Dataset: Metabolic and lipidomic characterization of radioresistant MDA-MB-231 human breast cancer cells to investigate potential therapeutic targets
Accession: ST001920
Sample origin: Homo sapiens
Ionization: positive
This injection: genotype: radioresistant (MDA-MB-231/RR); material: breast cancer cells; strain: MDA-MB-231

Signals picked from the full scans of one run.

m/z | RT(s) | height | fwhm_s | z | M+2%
834.7 | 73 | 2.5e4 | 3 | - | -
718.4 | 73 | 2.5e4 | 11 | 1 | -
744.4 | 73 | 2.4e4 | 10 | - | -
797.8 | 73 | 2.4e4 | 3 | - | -
623.2 | 73 | 2.3e4 | 9 | - | -
676.8 | 73 | 2.1e4 | 9 | - | -
633.0 | 73 | 2.0e4 | 7 | - | -
532.1 | 73 | 3.8e4 | 11 | - | -
895.7 | 73 | 3.0e4 | 6 | - | -
775.5 | 73 | 2.5e4 | 6 | - | -
780.4 | 73 | 2.0e4 | 2 | - | -
816.9 | 73 | 4.3e4 | 8 | - | -
759.9 | 73 | 3.7e4 | 1 | - | -
758.2 | 73 | 3.4e4 | 5 | - | -
986.1 | 73 | 2.6e4 | 5 | - | -
832.0 | 73 | 2.2e4 | 2 | - | -
644.9 | 73 | 2.0e4 | 2 | - | -
608.2 | 73 | 3.4e4 | 3 | - | -
585.6 | 73 | 2.5e4 | 2 | - | -
790.6 | 73 | 2.2e4 | 3 | - | -
592.6 | 73 | 4.2e4 | 5 | - | -
1037.3 | 73 | 2.8e4 | 1 | - | -
596.3 | 73 | 2.8e4 | 2 | - | -
768.3 | 73 | 2.7e4 | 6 | - | -
808.5 | 73 | 2.6e4 | 6 | - | -
985.8 | 73 | 2.6e4 | 4 | - | -
744.5 | 73 | 2.2e4 | 1 | 1 | -
575.7 | 73 | 2.1e4 | 3 | - | -
764.5 | 73 | 2.1e4 | 3 | - | -
596.8 | 73 | 2.0e4 | 5 | - | -
734.5 | 73 | 3.7e4 | 3 | - | -
622.9 | 73 | 2.4e4 | 9 | - | -
793.4 | 73 | 2.2e4 | 4 | - | -
599.1 | 73 | 2.0e4 | 1 | - | -
986.4 | 73 | 2.9e4 | 3 | 1 | -
564.1 | 73 | 2.8e4 | 6 | - | -
1014.8 | 73 | 2.6e4 | 1 | 1 | -
522.2 | 73 | 2.5e4 | 5 | - | -
823.2 | 73 | 2.4e4 | 1 | - | -
777.2 | 73 | 2.3e4 | 6 | - | -
761.9 | 73 | 4.0e4 | 3 | 1 | -
748.5 | 73 | 2.6e4 | 9 | 1 | -
806.3 | 73 | 2.2e4 | 9 | - | -
747.5 | 73 | 2.1e4 | 1 | - | -
676.9 | 73 | 2.1e4 | 1 | - | -
821.0 | 74 | 3.1e4 | 9 | - | -
591.8 | 74 | 2.6e4 | 5 | - | -
590.3 | 74 | 2.0e4 | 3 | - | -
575.9 | 74 | 3.1e4 | 7 | - | -
721.3 | 74 | 2.7e4 | 6 | - | -
1008.6 | 74 | 2.5e4 | 3 | - | -
706.6 | 74 | 2.1e4 | 6 | - | -
1013.9 | 74 | 4.0e4 | 1 | - | -
720.6 | 74 | 3.8e4 | 1 | - | -
606.5 | 74 | 2.9e4 | 2 | - | -
782.6 | 74 | 2.7e4 | 10 | - | -
680.2 | 74 | 2.4e4 | 3 | - | -
897.0 | 74 | 2.1e4 | 6 | - | -
796.9 | 74 | 2.0e4 | 1 | - | -
811.5 | 74 | 2.0e4 | 10 | - | -
613.0 | 74 | 3.0e4 | 4 | - | -
1036.4 | 74 | 2.8e4 | 4 | - | -
641.2 | 74 | 2.7e4 | 16 | - | -
798.9 | 74 | 2.7e4 | 4 | - | -
809.6 | 74 | 2.4e4 | 8 | - | -
647.2 | 74 | 2.2e4 | 2 | 1 | -
1014.3 | 74 | 3.6e4 | 6 | - | -
607.1 | 74 | 2.6e4 | 4 | - | -
704.6 | 74 | 2.3e4 | 4 | - | -
702.3 | 74 | 2.0e4 | 4 | - | -
643.3 | 74 | 2.0e4 | 4 | - | -
627.1 | 74 | 3.6e4 | 9 | - | -
630.9 | 74 | 2.4e4 | 7 | - | -
623.8 | 74 | 2.2e4 | 8 | - | -
812.6 | 74 | 2.2e4 | 13 | - | -
671.5 | 74 | 2.0e4 | 3 | - | -
774.8 | 74 | 3.2e4 | 3 | - | -
703.4 | 74 | 2.7e4 | 4 | - | -
776.4 | 74 | 2.6e4 | 4 | - | -
812.5 | 74 | 2.6e4 | 1 | - | -
1039.1 | 74 | 2.4e4 | 7 | 1 | -
795.5 | 74 | 2.4e4 | 10 | - | -
776.9 | 74 | 2.2e4 | 5 | - | -
800.0 | 74 | 4.0e4 | 4 | - | -
815.1 | 74 | 3.8e4 | 9 | - | -
789.8 | 74 | 2.6e4 | 3 | - | -
719.5 | 74 | 2.5e4 | 11 | - | -
806.4 | 74 | 2.5e4 | 11 | 1 | -
791.2 | 74 | 2.4e4 | 12 | - | -
809.3 | 74 | 2.3e4 | 4 | - | -
533.1 | 74 | 2.2e4 | 6 | - | -
730.6 | 74 | 2.1e4 | 4 | - | -
1042.1 | 74 | 2.1e4 | 2 | - | -
1038.6 | 74 | 2.0e4 | 4 | - | -
810.1 | 74 | 2.0e4 | 3 | - | -
615.1 | 75 | 2.7e4 | 9 | 1 | -
590.3 | 75 | 2.2e4 | 7 | - | -
564.4 | 75 | 2.1e4 | 1 | - | -
823.7 | 75 | 2.1e4 | 5 | - | -
611.7 | 75 | 3.0e4 | 5 | - | -
782.5 | 75 | 3.0e4 | 4 | - | -
613.0 | 75 | 2.9e4 | 4 | - | -
806.3 | 75 | 2.4e4 | 11 | - | -
834.2 | 75 | 2.6e4 | 9 | - | -
798.6 | 75 | 2.5e4 | 5 | - | -
830.7 | 75 | 2.3e4 | 4 | - | -
676.1 | 75 | 2.1e4 | 11 | - | -
747.2 | 75 | 2.1e4 | 2 | - | -
777.8 | 75 | 2.1e4 | 3 | - | -
596.3 | 75 | 3.1e4 | 1 | - | -
626.1 | 75 | 2.7e4 | 3 | - | -
757.9 | 75 | 2.7e4 | 2 | - | -
718.3 | 75 | 2.6e4 | 6 | 1 | -
813.2 | 75 | 2.2e4 | 4 | - | -
532.6 | 75 | 2.1e4 | 2 | - | -
612.1 | 75 | 3.6e4 | 4 | - | -
624.9 | 75 | 3.2e4 | 10 | - | -
612.6 | 75 | 2.9e4 | 6 | - | -
592.0 | 75 | 2.7e4 | 5 | - | -
522.5 | 75 | 2.6e4 | 12 | - | -
796.7 | 75 | 2.5e4 | 1 | - | -
585.5 | 75 | 2.2e4 | 1 | - | -
537.3 | 75 | 2.1e4 | 1 | - | -
599.1 | 75 | 2.1e4 | 3 | - | -
746.4 | 75 | 4.0e4 | 3 | - | -
821.2 | 75 | 3.1e4 | 2 | - | -
627.0 | 75 | 2.9e4 | 7 | - | -
799.3 | 75 | 2.9e4 | 5 | - | -
685.0 | 75 | 2.2e4 | 13 | - | -
639.4 | 75 | 2.0e4 | 3 | - | -
1013.8 | 75 | 4.2e4 | 1 | - | -
641.4 | 75 | 3.0e4 | 6 | - | -
579.6 | 75 | 2.6e4 | 2 | - | -
586.0 | 75 | 2.1e4 | 3 | - | -
693.1 | 75 | 2.0e4 | 4 | - | -
895.6 | 75 | 4.2e4 | 11 | - | -
595.5 | 75 | 3.7e4 | 4 | - | -
1034.0 | 75 | 2.5e4 | 3 | - | -
706.4 | 75 | 2.2e4 | 8 | - | -
533.2 | 75 | 2.1e4 | 7 | - | -
957.3 | 75 | 2.1e4 | 2 | - | -
833.6 | 75 | 2.0e4 | 1 | - | -
1025.1 | 76 | 2.6e4 | 1 | - | -
639.0 | 76 | 2.2e4 | 3 | - | -
1032.8 | 76 | 2.1e4 | 4 | - | -
752.3 | 76 | 2.0e4 | 5 | - | -
827.5 | 76 | 2.0e4 | 4 | - | -
1042.6 | 76 | 2.1e4 | 3 | 1 | -
773.7 | 76 | 2.0e4 | 5 | - | -
686.1 | 76 | 2.0e4 | 5 | - | -
733.1 | 76 | 2.9e4 | 6 | - | -
810.6 | 76 | 2.7e4 | 11 | - | -
590.6 | 76 | 2.6e4 | 5 | - | -
598.6 | 76 | 2.1e4 | 10 | - | -
1033.1 | 76 | 2.1e4 | 3 | - | -
485.2 | 76 | 2.0e4 | 1 | - | -
789.5 | 76 | 4.4e4 | 2 | - | -
822.9 | 76 | 2.9e4 | 4 | - | -
734.8 | 76 | 2.8e4 | 3 | 1 | -
703.4 | 76 | 2.6e4 | 3 | - | -
831.9 | 76 | 2.4e4 | 7 | - | -
686.8 | 76 | 2.3e4 | 5 | 1 | -
670.9 | 76 | 2.1e4 | 4 | - | -
591.3 | 76 | 2.0e4 | 6 | - | -
812.4 | 76 | 2.0e4 | 8 | - | -
758.6 | 76 | 4.2e4 | 11 | - | -
532.2 | 76 | 3.6e4 | 9 | - | -
985.4 | 76 | 3.3e4 | 5 | - | -
617.0 | 76 | 2.8e4 | 11 | - | -
768.9 | 76 | 2.2e4 | 3 | - | -
1037.4 | 76 | 2.0e4 | 2 | - | -
1036.1 | 76 | 2.7e4 | 4 | - | -
718.5 | 76 | 2.3e4 | 2 | - | -
797.5 | 76 | 2.5e4 | 7 | - | -
704.1 | 76 | 2.3e4 | 10 | - | -
831.3 | 76 | 2.5e4 | 8 | - | -
791.5 | 76 | 2.4e4 | 2 | - | -
780.6 | 76 | 2.3e4 | 1 | - | -
600.8 | 76 | 2.0e4 | 2 | - | -
1010.0 | 77 | 4.4e4 | 7 | - | -
609.9 | 77 | 4.0e4 | 9 | - | -
762.8 | 77 | 2.7e4 | 3 | 1 | -
808.5 | 77 | 2.4e4 | 9 | - | -
688.1 | 77 | 2.2e4 | 3 | - | -
508.6 | 77 | 3.7e4 | 3 | - | -
895.3 | 77 | 3.5e4 | 5 | - | -
564.5 | 77 | 3.3e4 | 1 | - | -
744.5 | 77 | 2.6e4 | 7 | - | -
719.3 | 77 | 2.4e4 | 5 | - | -
627.5 | 77 | 2.3e4 | 5 | - | -
734.2 | 77 | 2.7e4 | 4 | - | -
757.7 | 77 | 2.1e4 | 1 | - | -
1056.3 | 77 | 2.1e4 | 3 | - | -
836.5 | 77 | 2.1e4 | 2 | - | -
898.5 | 77 | 2.0e4 | 4 | - | -
785.7 | 77 | 4.2e4 | 6 | - | -
774.8 | 77 | 3.1e4 | 2 | - | -
579.5 | 77 | 2.9e4 | 5 | - | -
808.8 | 77 | 2.2e4 | 2 | - | -
480.8 | 77 | 2.0e4 | 3 | - | -
610.3 | 77 | 4.2e4 | 4 | - | -
612.9 | 77 | 2.9e4 | 5 | - | -
792.3 | 77 | 2.0e4 | 7 | - | -
614.2 | 77 | 2.1e4 | 9 | - | -
843.0 | 77 | 2.0e4 | 4 | - | -
832.7 | 77 | 3.4e4 | 20 | - | -
576.2 | 77 | 2.8e4 | 1 | - | -
813.5 | 77 | 2.6e4 | 4 | - | -
816.2 | 77 | 2.5e4 | 2 | - | -
749.1 | 77 | 2.4e4 | 1 | - | -
537.4 | 77 | 2.4e4 | 2 | - | -
1035.3 | 77 | 2.3e4 | 4 | - | -
986.0 | 77 | 2.3e4 | 4 | - | -
837.6 | 77 | 2.2e4 | 1 | - | -
631.4 | 77 | 2.0e4 | 2 | - | -
834.2 | 77 | 2.6e4 | 16 | - | -
1038.7 | 77 | 2.5e4 | 4 | - | -
834.9 | 77 | 2.3e4 | 3 | 1 | -
1008.5 | 77 | 2.2e4 | 7 | - | -
480.6 | 77 | 2.1e4 | 9 | - | -
705.5 | 77 | 2.1e4 | 4 | - | -
1033.6 | 77 | 2.0e4 | 3 | - | -
621.4 | 77 | 2.0e4 | 2 | - | -
791.7 | 77 | 2.0e4 | 5 | - | -
1039.3 | 78 | 2.2e4 | 14 | 1 | -
1015.8 | 78 | 2.1e4 | 2 | - | -
821.2 | 78 | 2.6e4 | 3 | - | -
1168.3 | 78 | 2.5e4 | 2 | - | -
703.1 | 78 | 2.3e4 | 10 | - | -
810.1 | 78 | 2.2e4 | 4 | - | -
537.1 | 78 | 2.1e4 | 6 | - | -
608.4 | 78 | 3.7e4 | 4 | - | -
822.9 | 78 | 2.8e4 | 7 | - | -
822.3 | 78 | 2.3e4 | 7 | - | -
769.4 | 78 | 2.0e4 | 3 | - | -
611.3 | 78 | 4.3e4 | 3 | - | -
576.2 | 78 | 3.9e4 | 4 | - | -
783.3 | 78 | 2.9e4 | 2 | - | -
794.3 | 78 | 2.6e4 | 6 | - | -
622.9 | 78 | 2.5e4 | 8 | - | -
685.6 | 78 | 2.3e4 | 11 | - | -
1073.7 | 78 | 2.1e4 | 1 | - | -
594.5 | 78 | 4.0e4 | 2 | - | -
825.0 | 78 | 2.2e4 | 11 | - | -
759.0 | 78 | 4.4e4 | 13 | - | -
762.4 | 78 | 3.8e4 | 7 | - | -
734.5 | 78 | 3.4e4 | 5 | - | -
896.0 | 78 | 3.2e4 | 12 | - | -
774.4 | 78 | 2.9e4 | 6 | - | -
823.0 | 78 | 2.8e4 | 6 | - | -
776.1 | 78 | 2.4e4 | 2 | - | -
773.4 | 78 | 2.2e4 | 5 | - | -
504.6 | 78 | 3.1e4 | 5 | 1 | -
721.3 | 78 | 3.0e4 | 9 | 1 | -
627.1 | 78 | 2.7e4 | 4 | - | -
718.9 | 78 | 2.3e4 | 2 | - | -
983.5 | 78 | 2.1e4 | 3 | - | -
625.2 | 78 | 3.4e4 | 5 | - | -
680.0 | 78 | 2.7e4 | 4 | - | -
677.0 | 78 | 2.5e4 | 13 | - | -
772.9 | 78 | 2.3e4 | 7 | - | -
1036.8 | 78 | 2.1e4 | 1 | - | -
655.2 | 78 | 2.0e4 | 6 | - | -
610.2 | 79 | 4.2e4 | 6 | - | -
798.8 | 79 | 2.9e4 | 4 | - | -
826.1 | 79 | 2.5e4 | 13 | - | -
504.7 | 79 | 2.5e4 | 3 | - | -
642.2 | 79 | 2.4e4 | 11 | - | -
707.2 | 79 | 2.3e4 | 2 | - | -
721.7 | 79 | 2.3e4 | 1 | - | -
813.1 | 79 | 2.1e4 | 17 | - | -
777.1 | 79 | 2.0e4 | 3 | - | -
896.0 | 79 | 3.2e4 | 11 | - | -
591.1 | 79 | 2.9e4 | 12 | - | -
824.2 | 79 | 2.7e4 | 2 | - | -
809.7 | 79 | 2.5e4 | 3 | - | -
640.1 | 79 | 2.4e4 | 2 | - | -
575.6 | 79 | 2.3e4 | 11 | - | -
815.7 | 79 | 4.1e4 | 6 | - | -
592.7 | 79 | 3.6e4 | 1 | - | -
746.6 | 79 | 2.9e4 | 2 | - | -
799.2 | 79 | 2.8e4 | 2 | - | -
565.2 | 79 | 2.0e4 | 4 | - | -
577.9 | 79 | 4.3e4 | 7 | - | -
800.0 | 79 | 3.9e4 | 1 | - | -
805.5 | 79 | 3.3e4 | 3 | 1 | -
641.0 | 79 | 3.2e4 | 9 | - | -
732.2 | 79 | 3.0e4 | 1 | - | -
985.4 | 79 | 3.1e4 | 6 | - | -
632.8 | 79 | 2.7e4 | 1 | - | -
577.0 | 79 | 2.5e4 | 1 | - | -
772.6 | 79 | 2.3e4 | 8 | - | -
596.5 | 79 | 2.3e4 | 5 | - | -
812.6 | 79 | 2.1e4 | 3 | - | -
778.5 | 79 | 2.1e4 | 4 | - | -
812.8 | 79 | 2.0e4 | 2 | - | -
746.2 | 79 | 2.2e4 | 2 | - | -
836.2 | 79 | 2.2e4 | 1 | - | -
775.0 | 79 | 3.0e4 | 2 | - | -
718.5 | 79 | 2.6e4 | 2 | - | -
776.0 | 79 | 2.4e4 | 1 | - | -
792.3 | 79 | 2.4e4 | 9 | - | -
794.5 | 79 | 2.3e4 | 7 | - | -
747.5 | 79 | 2.2e4 | 7 | - | -
796.8 | 79 | 2.4e4 | 5 | - | -
1039.4 | 79 | 2.3e4 | 5 | - | -
730.4 | 79 | 2.0e4 | 9 | - | -
624.7 | 80 | 3.1e4 | 10 | - | -
575.9 | 80 | 3.0e4 | 6 | - | -
790.7 | 80 | 2.4e4 | 5 | - | -
1008.6 | 80 | 2.4e4 | 2 | - | -
630.8 | 80 | 2.0e4 | 1 | - | -
607.1 | 80 | 2.6e4 | 10 | - | -
798.6 | 80 | 2.4e4 | 1 | - | -
835.4 | 80 | 2.0e4 | 2 | - | -
758.6 | 80 | 4.3e4 | 7 | - | -
784.9 | 80 | 4.2e4 | 5 | - | -
746.5 | 80 | 3.9e4 | 11 | - | -
833.8 | 80 | 3.2e4 | 12 | 1 | -
687.0 | 80 | 2.6e4 | 4 | - | -
791.2 | 80 | 2.5e4 | 4 | - | -
767.4 | 80 | 2.1e4 | 2 | - | -
725.4 | 80 | 2.0e4 | 1 | - | -
782.6 | 80 | 3.0e4 | 6 | - | -
626.6 | 80 | 2.9e4 | 5 | - | -
580.0 | 80 | 2.7e4 | 6 | - | -
628.1 | 80 | 2.1e4 | 4 | - | -
829.9 | 80 | 2.0e4 | 10 | - | -
774.7 | 80 | 3.0e4 | 6 | - | -
613.2 | 80 | 2.7e4 | 2 | 1 | -
799.6 | 80 | 2.5e4 | 1 | - | -
1034.9 | 80 | 2.4e4 | 1 | - | -
600.7 | 80 | 2.2e4 | 2 | - | -
828.2 | 80 | 2.1e4 | 10 | - | -
817.1 | 80 | 3.5e4 | 3 | - | -
685.3 | 80 | 3.3e4 | 5 | 1 | -
816.0 | 80 | 2.7e4 | 1 | - | -
580.1 | 80 | 2.7e4 | 11 | - | -
522.6 | 80 | 2.6e4 | 13 | - | -
484.9 | 80 | 2.4e4 | 8 | - | -
763.1 | 80 | 2.2e4 | 8 | 1 | -
811.1 | 80 | 2.2e4 | 4 | - | -
828.8 | 80 | 2.1e4 | 3 | - | -
594.2 | 80 | 4.3e4 | 7 | - | -
594.2 | 80 | 4.3e4 | 11 | - | -
1036.5 | 80 | 3.3e4 | 4 | - | -
832.9 | 80 | 3.0e4 | 12 | - | -
615.0 | 80 | 2.6e4 | 11 | - | -
798.2 | 80 | 2.1e4 | 4 | - | -
1013.9 | 80 | 4.4e4 | 4 | - | -
768.4 | 80 | 3.1e4 | 4 | - | -
612.2 | 80 | 3.0e4 | 2 | - | -
806.1 | 80 | 2.9e4 | 6 | - | -
590.8 | 80 | 2.9e4 | 7 | - | -
825.0 | 80 | 2.9e4 | 1 | 1 | -
795.5 | 80 | 2.5e4 | 13 | - | -
585.6 | 80 | 2.4e4 | 5 | - | -
813.2 | 80 | 2.1e4 | 4 | - | -
590.4 | 80 | 2.0e4 | 5 | - | -
576.8 | 81 | 3.8e4 | 2 | - | -
815.1 | 81 | 3.5e4 | 7 | - | -
985.1 | 81 | 3.2e4 | 2 | - | -
585.2 | 81 | 3.1e4 | 7 | - | -
810.8 | 81 | 3.0e4 | 2 | - | -
564.3 | 81 | 2.8e4 | 4 | - | -
641.3 | 81 | 2.6e4 | 7 | - | -
783.0 | 81 | 2.5e4 | 2 | - | -
817.2 | 81 | 3.9e4 | 22 | - | -
1035.9 | 81 | 2.9e4 | 5 | - | -
775.3 | 81 | 2.7e4 | 6 | - | -
811.5 | 81 | 2.6e4 | 11 | 1 | -
834.2 | 81 | 2.5e4 | 4 | - | -
1042.2 | 81 | 2.4e4 | 5 | - | -
747.5 | 81 | 2.3e4 | 5 | - | -
685.9 | 81 | 2.2e4 | 6 | - | -
808.7 | 81 | 2.2e4 | 3 | - | -
748.6 | 81 | 2.2e4 | 2 | - | -
623.4 | 81 | 2.0e4 | 2 | - | -
609.1 | 81 | 4.3e4 | 1 | - | -
783.5 | 81 | 2.6e4 | 9 | - | -
833.8 | 81 | 2.2e4 | 5 | - | -
986.7 | 81 | 2.1e4 | 2 | - | -
1040.9 | 81 | 2.0e4 | 3 | - | -
608.1 | 81 | 4.3e4 | 11 | - | -
576.6 | 81 | 3.6e4 | 20 | - | -
577.4 | 81 | 3.1e4 | 7 | - | -
1034.2 | 81 | 2.6e4 | 9 | - | -
807.2 | 81 | 2.4e4 | 3 | - | -
639.3 | 81 | 2.2e4 | 8 | - | -
508.6 | 81 | 3.4e4 | 6 | 1 | -
896.4 | 81 | 3.0e4 | 5 | - | -
622.9 | 81 | 2.7e4 | 9 | - | -
703.7 | 81 | 2.7e4 | 4 | - | -
793.5 | 81 | 2.5e4 | 2 | - | -
894.6 | 81 | 2.4e4 | 5 | - | -
537.1 | 81 | 2.2e4 | 5 | - | -
772.8 | 81 | 2.1e4 | 5 | - | -
614.0 | 81 | 2.0e4 | 1 | - | -
986.9 | 81 | 2.5e4 | 1 | - | -
591.1 | 81 | 2.5e4 | 3 | - | -
